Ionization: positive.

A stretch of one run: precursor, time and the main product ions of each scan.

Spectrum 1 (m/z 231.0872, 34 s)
[99.045,44%]; [100.077,100%]; [102.015,58%]; [113.060,40%]; [139.035,42%]; [140.013,36%]; [142.104,58%]; [153.111,54%]; [155.073,42%]; [160.053,60%]; [173.082,54%]; [177.087,40%]; [182.226,58%]; [185.083,34%]; [194.126,34%]; [195.097,42%]; [195.141,52%]; [196.095,42%]; [197.068,32%]; [197.132,50%]; [199.095,74%]; [212.133,54%]; [229.116,36%]; [229.156,38%]

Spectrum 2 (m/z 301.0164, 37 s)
[110.055,4%]; [151.037,5%]; [185.082,14%]; [186.089,44%]; [193.072,4%]; [203.057,4%]; [204.033,7%]; [221.059,100%]; [221.984,5%]; [222.066,15%]; [223.055,18%]; [223.141,5%]; [224.043,4%]; [229.077,5%]; [234.022,5%]; [243.060,5%]; [282.093,5%]; [299.112,5%]; [299.151,5%]; [301.018,16%]

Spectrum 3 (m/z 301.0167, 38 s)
[140.117,5%]; [159.079,5%]; [185.081,22%]; [186.091,46%]; [187.093,9%]; [193.085,5%]; [204.032,9%]; [219.048,6%]; [221.057,100%]; [222.062,19%]; [223.056,20%]; [301.013,13%]

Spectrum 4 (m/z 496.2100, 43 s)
[110.064,7%]; [127.040,8%]; [136.077,7%]; [137.020,7%]; [137.058,9%]; [145.058,9%]; [167.070,100%]; [168.079,16%]; [199.073,6%]; [204.123,6%]; [210.069,8%]; [264.080,11%]; [280.089,7%]; [283.020,10%]; [293.099,13%]; [298.088,8%]; [317.104,10%]; [331.069,8%]; [332.148,9%]; [334.084,7%]; [339.100,6%]; [365.121,11%]; [367.041,7%]; [387.065,7%]; [391.097,7%]; [411.132,7%]; [493.136,6%]; [496.205,16%]

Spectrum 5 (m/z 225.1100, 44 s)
[95.048,4%]; [98.975,6%]; [99.044,6%]; [111.047,5%]; [122.061,5%]; [123.051,6%]; [136.925,5%]; [138.064,6%]; [141.960,6%]; [146.062,3%]; [153.960,4%]; [161.062,3%]; [166.133,7%]; [179.019,4%]; [179.071,3%]; [179.144,5%]; [182.081,4%]; [187.092,6%]; [191.120,6%]; [197.082,12%]; [206.079,19%]; [207.078,5%]; [207.160,6%]; [209.037,5%]; [209.088,12%]; [209.989,5%]; [212.128,6%]; [225.110,100%]

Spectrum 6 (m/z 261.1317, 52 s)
[84.042,5%]; [118.085,4%]; [125.096,7%]; [143.104,5%]; [147.983,3%]; [153.066,4%]; [153.108,4%]; [167.106,3%]; [171.087,17%]; [180.092,34%]; [181.093,5%]; [186.056,5%]; [187.043,3%]; [188.981,3%]; [196.083,4%]; [199.061,9%]; [200.985,3%]; [202.062,3%]; [206.164,5%]; [208.103,3%]; [209.027,3%]; [217.078,4%]; [227.166,4%]; [228.085,4%]; [244.160,6%]; [245.056,7%]; [246.098,3%]; [261.133,100%]

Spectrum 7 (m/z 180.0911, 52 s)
[109.102,11%]; [118.998,6%]; [123.044,5%]; [125.029,6%]; [127.007,6%]; [127.045,6%]; [145.055,6%]; [150.990,8%]; [152.078,8%]; [157.021,7%]; [161.049,15%]; [162.078,8%]; [163.038,5%]; [163.059,7%]; [171.086,100%]; [173.049,6%]

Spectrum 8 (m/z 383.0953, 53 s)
[105.077,10%]; [109.030,8%]; [132.100,6%]; [132.966,9%]; [167.068,5%]; [171.031,7%]; [177.041,10%]; [180.092,10%]; [183.095,14%]; [193.056,7%]; [197.134,6%]; [199.100,9%]; [205.099,7%]; [211.075,6%]; [213.107,5%]; [221.092,9%]; [223.094,17%]; [225.109,14%]; [237.088,8%]; [260.076,9%]; [261.094,6%]; [280.079,6%]; [320.102,6%]; [335.127,6%]; [355.102,6%]; [366.089,5%]; [374.166,6%]; [383.092,100%]

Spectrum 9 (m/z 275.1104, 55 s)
[103.040,6%]; [111.077,8%]; [119.049,8%]; [127.083,13%]; [130.047,12%]; [157.080,9%]; [158.082,6%]; [161.071,6%]; [163.076,7%]; [167.105,6%]; [173.085,9%]; [181.050,7%]; [184.105,12%]; [195.137,6%]; [202.088,7%]; [209.932,11%]; [223.130,5%]; [225.024,6%]; [228.984,5%]; [231.079,6%]; [239.089,11%]; [239.127,7%]; [244.095,8%]; [256.153,10%]; [258.126,5%]; [273.172,7%]; [275.110,100%]

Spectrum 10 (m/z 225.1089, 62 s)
[88.037,11%]; [95.085,8%]; [109.067,8%]; [133.085,8%]; [138.057,7%]; [139.110,6%]; [143.072,8%]; [147.084,6%]; [148.037,7%]; [151.074,8%]; [165.087,6%]; [167.076,7%]; [176.037,8%]; [178.096,6%]; [179.102,6%]; [181.087,7%]; [190.044,6%]; [190.962,7%]; [192.063,6%]; [194.959,9%]; [197.076,10%]; [202.015,6%]; [203.055,12%]; [207.091,9%]; [209.111,10%]; [209.137,7%]; [215.968,6%]; [225.112,100%]

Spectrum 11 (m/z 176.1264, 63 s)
[97.065,24%]; [141.092,100%]; [159.101,18%]; [176.125,4%]

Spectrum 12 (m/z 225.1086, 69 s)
[85.066,5%]; [121.027,5%]; [121.100,7%]; [123.066,4%]; [123.084,5%]; [127.075,6%]; [134.072,6%]; [134.983,6%]; [137.092,7%]; [139.039,6%]; [150.093,4%]; [153.062,3%]; [160.076,4%]; [166.080,4%]; [171.103,4%]; [184.958,7%]; [189.041,7%]; [191.101,4%]; [195.035,5%]; [206.999,4%]; [207.065,8%]; [207.116,5%]; [208.069,4%]; [225.110,100%]
